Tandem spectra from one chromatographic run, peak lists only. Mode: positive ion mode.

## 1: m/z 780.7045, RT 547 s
mz=88.1139 int=36
mz=493.4242 int=1
mz=521.4529 int=11
mz=549.4860 int=17
mz=577.5184 int=3
mz=679.5582 int=17
mz=745.6220 int=3
mz=763.6408 int=1
mz=778.2202 int=1
mz=780.7007 int=100

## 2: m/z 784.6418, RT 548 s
mz=184.0742 int=12
mz=311.2401 int=3
mz=439.3763 int=18
mz=511.3723 int=6
mz=561.4947 int=2
mz=575.5024 int=2
mz=601.5233 int=7
mz=623.4936 int=5
mz=623.5121 int=4
mz=715.5804 int=4
mz=725.5027 int=4
mz=767.6026 int=6
mz=767.6554 int=2
mz=784.6373 int=100

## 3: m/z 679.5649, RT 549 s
mz=361.3537 int=2
mz=361.3652 int=1
mz=362.3629 int=1
mz=363.3544 int=1
mz=413.2669 int=11
mz=643.6303 int=4
mz=643.6556 int=2
mz=644.6138 int=4
mz=644.6402 int=7
mz=644.6691 int=1
mz=679.5657 int=100

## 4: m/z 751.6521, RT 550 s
mz=59.0642 int=14
mz=88.1141 int=9
mz=89.1158 int=1
mz=102.1284 int=1
mz=361.2267 int=5
mz=361.2589 int=1
mz=452.3957 int=1
mz=454.3852 int=1
mz=650.6168 int=2
mz=687.6121 int=2
mz=751.6495 int=100

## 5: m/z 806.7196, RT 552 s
mz=88.1137 int=39
mz=519.4371 int=2
mz=521.4520 int=3
mz=533.4185 int=2
mz=547.4702 int=17
mz=549.4828 int=3
mz=575.5014 int=66
mz=577.5158 int=2
mz=603.5312 int=4
mz=789.6557 int=3
mz=806.7132 int=100

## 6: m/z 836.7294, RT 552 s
mz=491.4060 int=5
mz=521.4528 int=4
mz=523.4687 int=36
mz=535.4362 int=2
mz=537.4462 int=19
mz=549.4855 int=16
mz=551.4998 int=2
mz=563.4634 int=64
mz=565.4806 int=6
mz=577.5174 int=5
mz=591.4948 int=35
mz=619.5262 int=3
mz=819.6992 int=22
mz=836.7263 int=100

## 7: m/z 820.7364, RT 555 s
mz=88.1152 int=3
mz=102.1292 int=32
mz=521.4539 int=2
mz=547.4630 int=4
mz=549.4771 int=4
mz=549.4954 int=3
mz=564.4756 int=3
mz=575.4565 int=3
mz=743.6358 int=2
mz=760.6065 int=3
mz=785.6600 int=2
mz=785.7134 int=2
mz=803.6654 int=4
mz=820.7315 int=100

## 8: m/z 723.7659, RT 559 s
mz=88.1135 int=26
mz=337.2723 int=7
mz=338.2758 int=7
mz=339.2850 int=7
mz=425.3899 int=11
mz=426.3932 int=8
mz=535.4697 int=6
mz=607.3880 int=6
mz=608.5657 int=19
mz=636.6503 int=13
mz=663.4464 int=15
mz=688.6273 int=85
mz=706.6293 int=16
mz=723.7637 int=100

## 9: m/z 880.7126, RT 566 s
mz=549.4871 int=7
mz=551.5014 int=6
mz=563.5018 int=100
mz=565.5173 int=25
mz=575.5018 int=27
mz=577.5191 int=39
mz=589.5192 int=48
mz=591.5300 int=30
mz=603.5311 int=21
mz=607.4980 int=7
mz=820.6100 int=19
mz=845.7557 int=35
mz=863.6725 int=46
mz=863.7617 int=26

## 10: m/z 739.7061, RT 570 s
mz=439.3780 int=41
mz=440.3820 int=57
mz=465.3929 int=48
mz=466.3975 int=79
mz=467.4087 int=16
mz=468.4122 int=26
mz=493.4235 int=22
mz=494.4286 int=67
mz=521.4560 int=40
mz=522.4592 int=100
mz=524.4736 int=24
mz=549.4862 int=16
mz=550.4898 int=48
mz=578.5215 int=47

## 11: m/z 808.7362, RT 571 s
mz=88.1138 int=32
mz=523.4708 int=6
mz=535.4329 int=2
mz=549.4852 int=6
mz=551.5025 int=3
mz=577.5170 int=38
mz=605.5462 int=3
mz=707.5994 int=1
mz=791.6646 int=2
mz=808.7314 int=100

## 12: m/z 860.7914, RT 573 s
mz=88.1139 int=86
mz=549.4852 int=5
mz=561.4470 int=4
mz=563.4675 int=2
mz=573.4858 int=5
mz=575.5006 int=8
mz=577.5139 int=2
mz=601.5156 int=100
mz=603.5277 int=5
mz=843.7000 int=6

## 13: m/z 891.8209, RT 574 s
mz=575.5019 int=5
mz=576.5035 int=9
mz=577.5164 int=27
mz=578.5192 int=50
mz=590.4819 int=5
mz=591.4963 int=28
mz=592.4990 int=57
mz=594.5145 int=5
mz=603.5323 int=5
mz=604.5357 int=12
mz=617.5115 int=39
mz=618.5141 int=100
mz=620.5283 int=3
mz=874.7520 int=42

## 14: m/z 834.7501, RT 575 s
mz=88.1141 int=26
mz=493.4239 int=1
mz=521.4559 int=2
mz=523.4711 int=16
mz=547.4747 int=1
mz=549.4844 int=9
mz=561.4484 int=3
mz=575.4986 int=14
mz=577.5167 int=31
mz=601.5150 int=1
mz=603.5317 int=13
mz=605.5485 int=3
mz=817.6875 int=4
mz=834.7417 int=100

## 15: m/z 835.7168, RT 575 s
mz=88.1132 int=100
mz=89.1170 int=11
mz=523.4731 int=26
mz=524.4710 int=49
mz=549.4848 int=15
mz=550.4858 int=26
mz=575.5065 int=14
mz=576.5025 int=30
mz=577.5171 int=44
mz=578.5172 int=78
mz=603.5292 int=14
mz=604.5357 int=39
mz=817.6954 int=8
mz=818.6920 int=18

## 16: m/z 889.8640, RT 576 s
mz=88.1132 int=17
mz=575.4994 int=16
mz=576.5020 int=27
mz=577.5109 int=21
mz=578.5190 int=41
mz=589.4797 int=15
mz=590.4854 int=19
mz=592.5003 int=11
mz=615.4976 int=18
mz=616.4971 int=41
mz=618.5175 int=15
mz=854.7252 int=35
mz=872.7356 int=61
mz=889.8665 int=100

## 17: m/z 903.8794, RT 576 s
mz=102.1290 int=8
mz=517.4723 int=6
mz=590.5176 int=7
mz=592.5382 int=5
mz=601.5133 int=7
mz=603.5307 int=100
mz=604.5306 int=19
mz=616.4960 int=7
mz=629.5434 int=6
mz=821.6563 int=19
mz=868.7440 int=6
mz=885.7833 int=21
mz=886.7601 int=20
mz=903.8731 int=31

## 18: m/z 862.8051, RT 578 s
mz=88.1138 int=97
mz=102.1294 int=23
mz=549.4846 int=100
mz=550.4908 int=41
mz=551.4938 int=51
mz=563.4641 int=34
mz=575.5032 int=33
mz=576.5029 int=27
mz=577.5100 int=72
mz=589.4770 int=65
mz=603.5292 int=36
mz=605.5403 int=19
mz=617.5102 int=23
mz=845.7160 int=67

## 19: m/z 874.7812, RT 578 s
mz=88.1142 int=2
mz=102.1292 int=24
mz=575.4998 int=3
mz=577.5112 int=3
mz=579.5238 int=1
mz=580.5353 int=2
mz=590.4803 int=2
mz=594.4448 int=1
mz=601.5132 int=5
mz=603.5400 int=2
mz=617.5142 int=2
mz=618.5120 int=2
mz=856.7482 int=1
mz=874.7725 int=100

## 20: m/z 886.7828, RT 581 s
mz=88.1139 int=26
mz=573.4852 int=1
mz=575.5013 int=35
mz=577.5171 int=2
mz=587.4656 int=1
mz=589.4777 int=1
mz=599.5002 int=3
mz=601.5172 int=14
mz=602.5216 int=1
mz=603.5322 int=3
mz=613.4808 int=1
mz=851.7019 int=1
mz=869.7183 int=9
mz=886.7757 int=100

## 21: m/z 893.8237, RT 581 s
mz=572.4742 int=9
mz=574.4883 int=12
mz=577.5172 int=30
mz=578.5214 int=54
mz=592.4997 int=6
mz=593.5118 int=24
mz=594.5159 int=46
mz=595.4717 int=7
mz=596.4735 int=14
mz=597.4855 int=10
mz=598.4901 int=21
mz=619.5272 int=49
mz=620.5312 int=100
mz=876.7211 int=27

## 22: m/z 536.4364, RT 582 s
mz=109.0994 int=6
mz=119.0902 int=5
mz=147.0718 int=6
mz=147.1192 int=4
mz=159.1121 int=8
mz=173.1286 int=10
mz=185.1290 int=7
mz=213.1659 int=7
mz=237.1637 int=8
mz=281.0526 int=40
mz=375.3011 int=5
mz=444.3712 int=18
mz=467.3549 int=11
mz=536.4376 int=100

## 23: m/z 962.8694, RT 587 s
mz=88.1144 int=15
mz=496.4423 int=1
mz=599.4950 int=1
mz=602.5193 int=1
mz=603.5262 int=1
mz=604.5234 int=1
mz=615.5069 int=1
mz=633.5666 int=1
mz=661.5347 int=2
mz=661.5544 int=1
mz=766.6883 int=1
mz=927.8030 int=1
mz=945.6566 int=2
mz=962.8632 int=100

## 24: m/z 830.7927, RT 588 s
mz=531.4407 int=31
mz=533.4555 int=100
mz=535.4714 int=91
mz=545.4547 int=36
mz=547.4692 int=20
mz=557.4555 int=18
mz=559.4708 int=57
mz=561.4874 int=12
mz=571.4697 int=56
mz=573.4871 int=43
mz=585.4864 int=34
mz=587.4999 int=19
mz=599.5019 int=48
mz=813.6944 int=62

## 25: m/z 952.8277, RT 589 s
mz=88.1123 int=1
mz=100.1140 int=1
mz=102.1299 int=17
mz=605.5328 int=1
mz=606.5370 int=1
mz=670.5327 int=1
mz=845.5405 int=2
mz=917.7587 int=4
mz=935.7252 int=1
mz=935.7975 int=1
mz=952.8236 int=100

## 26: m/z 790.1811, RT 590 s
mz=184.0700 int=55
mz=490.4938 int=61
mz=491.4068 int=43
mz=492.5155 int=29
mz=493.4306 int=100
mz=495.4485 int=36
mz=534.5162 int=89
mz=534.5382 int=33
mz=545.4324 int=38
mz=575.4999 int=31
mz=601.5058 int=32
mz=604.5350 int=40
mz=605.5395 int=59
mz=772.7503 int=98

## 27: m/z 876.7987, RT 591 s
mz=60.0840 int=1
mz=88.1131 int=2
mz=100.1129 int=1
mz=102.1286 int=40
mz=575.5101 int=1
mz=577.5130 int=2
mz=596.4661 int=1
mz=603.5286 int=3
mz=622.4789 int=1
mz=876.7908 int=100

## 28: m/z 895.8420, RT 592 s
mz=261.2214 int=6
mz=573.4850 int=13
mz=574.4895 int=23
mz=576.5045 int=6
mz=595.4694 int=15
mz=596.4729 int=27
mz=597.4851 int=56
mz=598.4880 int=100
mz=599.5008 int=50
mz=600.5034 int=89
mz=602.5187 int=10
mz=624.5044 int=11
mz=860.7168 int=11
mz=878.7250 int=97

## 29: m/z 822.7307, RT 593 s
mz=521.4485 int=7
mz=522.4553 int=11
mz=523.4599 int=14
mz=524.4674 int=11
mz=525.4684 int=6
mz=548.4706 int=6
mz=549.4761 int=9
mz=550.4825 int=6
mz=551.4878 int=5
mz=576.5015 int=7
mz=577.5059 int=7
mz=604.5287 int=6
mz=605.5341 int=7
mz=822.7333 int=100

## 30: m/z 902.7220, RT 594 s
mz=60.0841 int=2
mz=88.1136 int=2
mz=102.1292 int=79
mz=603.5350 int=2
mz=622.4855 int=2
mz=902.7232 int=100

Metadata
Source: Homo sapiens
Treatment: before acute exercise
Material: subcutaneous adipose tissue
Method: QTOF positive mode
Dataset: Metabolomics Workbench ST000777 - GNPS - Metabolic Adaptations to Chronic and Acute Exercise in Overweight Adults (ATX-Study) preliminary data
